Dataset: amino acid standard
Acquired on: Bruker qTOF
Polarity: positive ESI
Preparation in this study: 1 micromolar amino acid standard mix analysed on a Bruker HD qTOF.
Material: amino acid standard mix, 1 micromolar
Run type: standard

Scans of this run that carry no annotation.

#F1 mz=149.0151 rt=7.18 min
mass/charge;INTENSITY
103.056;275
105.035;374
105.072;156
115.043;160
115.078;141
116.073;401
116.989;174
121.103;262
130.052;151
130.087;141
131.052;1000
131.085;123
132.104;648
135.000;202

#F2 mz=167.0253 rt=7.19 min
mass/charge;INTENSITY
111.023;1000
116.988;139
120.083;56
120.983;52
134.999;192
138.995;71
139.055;84
153.010;238

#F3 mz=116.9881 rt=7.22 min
mass/charge;INTENSITY
99.046;81
100.078;309
100.114;1000
101.061;109
115.057;130

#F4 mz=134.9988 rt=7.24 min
mass/charge;INTENSITY
102.093;86
103.040;94
105.071;93
106.069;94
107.052;438
107.088;186
109.013;1000
116.073;336
116.988;140
117.075;171
118.071;103
120.084;86
133.032;97
135.001;157

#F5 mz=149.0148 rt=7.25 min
mass/charge;INTENSITY
103.056;217
105.036;412
105.073;131
115.041;130
115.078;124
116.073;346
116.990;98
121.031;92
121.104;196
130.054;129
131.051;1000
132.082;142
132.104;514
134.999;125

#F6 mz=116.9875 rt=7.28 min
mass/charge;INTENSITY
99.045;70
100.077;395
100.114;1000
101.060;46
115.057;118

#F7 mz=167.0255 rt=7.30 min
mass/charge;INTENSITY
105.036;81
107.088;97
111.023;1000
116.988;160
119.021;54
120.083;193
120.983;52
123.119;53
133.103;52
134.999;214
137.032;61
138.994;75
139.054;45
153.010;240

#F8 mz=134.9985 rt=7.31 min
mass/charge;INTENSITY
103.042;88
105.071;97
107.051;610
107.088;276
109.013;1000
116.073;284
116.988;197
117.058;97
117.076;208
119.086;79
120.082;101
121.091;138
133.032;178
135.000;160

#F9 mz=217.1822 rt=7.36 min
mass/charge;INTENSITY
111.046;110
111.119;1000
125.099;83
129.071;149
129.130;194
151.079;89
155.073;154
169.089;104
170.983;111
173.085;220
175.121;70
183.105;171
184.983;75
202.994;91

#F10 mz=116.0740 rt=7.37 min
mass/charge;INTENSITY
97.081;8
98.073;10
99.046;17
100.082;5
100.994;5
114.092;9
116.073;1000

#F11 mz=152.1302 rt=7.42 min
mass/charge;INTENSITY
107.088;213
109.067;245
109.102;115
116.988;687
117.093;201
120.983;309
121.041;122
134.999;1000
135.046;429
135.104;735
137.033;157
138.034;170
138.994;406
139.029;179

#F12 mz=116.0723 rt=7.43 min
mass/charge;INTENSITY
97.066;7
98.071;6
98.989;7
99.045;18
100.077;7
100.112;5
116.073;1000

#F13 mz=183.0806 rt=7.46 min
mass/charge;INTENSITY
98.986;178
105.036;1000
105.937;193
111.023;137
123.948;212
127.018;173
136.956;212
149.971;153
150.972;697
154.967;136
165.010;593
167.977;670
168.982;448
183.084;404

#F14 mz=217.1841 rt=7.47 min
mass/charge;INTENSITY
111.046;96
111.119;1000
125.099;88
129.072;179
129.130;206
151.078;94
155.073;143
169.090;111
170.984;120
173.084;216
175.031;60
183.105;181
184.983;77
202.993;77

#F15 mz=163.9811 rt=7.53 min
mass/charge;INTENSITY
101.010;512
105.036;360
119.021;736
120.105;230
122.099;495
129.057;368
136.956;249
137.032;1000
145.068;283
147.047;297
147.079;264
149.032;238
150.971;395
151.047;351

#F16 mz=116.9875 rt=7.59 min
mass/charge;INTENSITY
99.046;92
100.079;297
100.114;1000
115.057;121

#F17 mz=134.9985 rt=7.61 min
mass/charge;INTENSITY
102.093;165
103.041;196
107.051;642
107.088;305
108.084;133
109.012;1000
116.072;279
116.987;171
117.076;256
119.084;112
120.083;114
121.091;123
133.031;106
134.999;159

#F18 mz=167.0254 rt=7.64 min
mass/charge;INTENSITY
105.036;70
111.023;1000
116.988;209
120.083;86
120.983;83
134.999;288
138.994;109
139.028;41
139.054;83
153.010;363

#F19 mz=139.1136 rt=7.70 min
mass/charge;INTENSITY
121.042;1000
121.103;88
122.046;54
139.114;378

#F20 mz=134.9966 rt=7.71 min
mass/charge;INTENSITY
105.072;66
109.013;145
109.067;44
114.094;173
115.078;64
116.073;152
121.042;1000
121.102;70
133.068;64

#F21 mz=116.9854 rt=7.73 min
mass/charge;INTENSITY
99.048;68
100.078;221
100.114;1000
101.062;42
115.060;129

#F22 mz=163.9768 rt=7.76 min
mass/charge;INTENSITY
101.011;457
105.035;453
115.042;352
119.022;823
120.104;267
122.098;478
129.057;402
135.960;297
137.032;1000
145.069;300
147.048;352
147.081;280
149.032;300
150.972;391

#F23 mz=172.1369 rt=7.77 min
mass/charge;INTENSITY
109.103;918
112.968;458
114.094;230
125.098;216
126.948;738
137.098;650
139.115;321
141.017;688
144.951;336
153.010;309
155.110;876
157.970;264
158.967;1000
162.961;268

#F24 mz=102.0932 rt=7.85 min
mass/charge;INTENSITY
101.080;123
102.057;5
102.093;1000
102.130;492

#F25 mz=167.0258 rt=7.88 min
mass/charge;INTENSITY
105.036;69
107.088;83
111.023;1000
116.988;169
119.021;51
120.083;182
120.983;59
133.104;42
134.999;228
137.032;65
138.994;75
139.054;49
153.010;256

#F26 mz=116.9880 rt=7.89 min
mass/charge;INTENSITY
100.077;311
100.115;1000
115.056;136

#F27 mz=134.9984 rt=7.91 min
mass/charge;INTENSITY
102.095;85
103.041;129
105.071;136
106.076;84
107.051;672
107.089;253
109.012;1000
116.073;387
116.988;201
117.073;290
117.089;122
121.091;120
133.030;188
135.001;193

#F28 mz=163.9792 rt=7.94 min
mass/charge;INTENSITY
101.010;370
105.036;246
119.021;656
120.104;194
122.099;341
129.057;309
135.960;190
136.956;254
137.032;1000
147.048;183
147.079;179
149.031;252
150.972;221
151.048;202

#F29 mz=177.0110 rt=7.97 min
mass/charge;INTENSITY
111.046;231
115.078;276
129.057;406
131.004;139
131.088;177
141.094;112
143.073;149
144.068;143
149.025;1000
159.082;293
161.085;217
162.962;159
163.048;793
167.026;655

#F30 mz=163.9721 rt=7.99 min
mass/charge;INTENSITY
101.010;476
105.036;367
115.041;304
117.073;281
119.021;757
120.105;298
122.099;445
129.057;482
136.956;292
137.032;1000
145.067;293
149.032;347
150.972;317
151.047;338
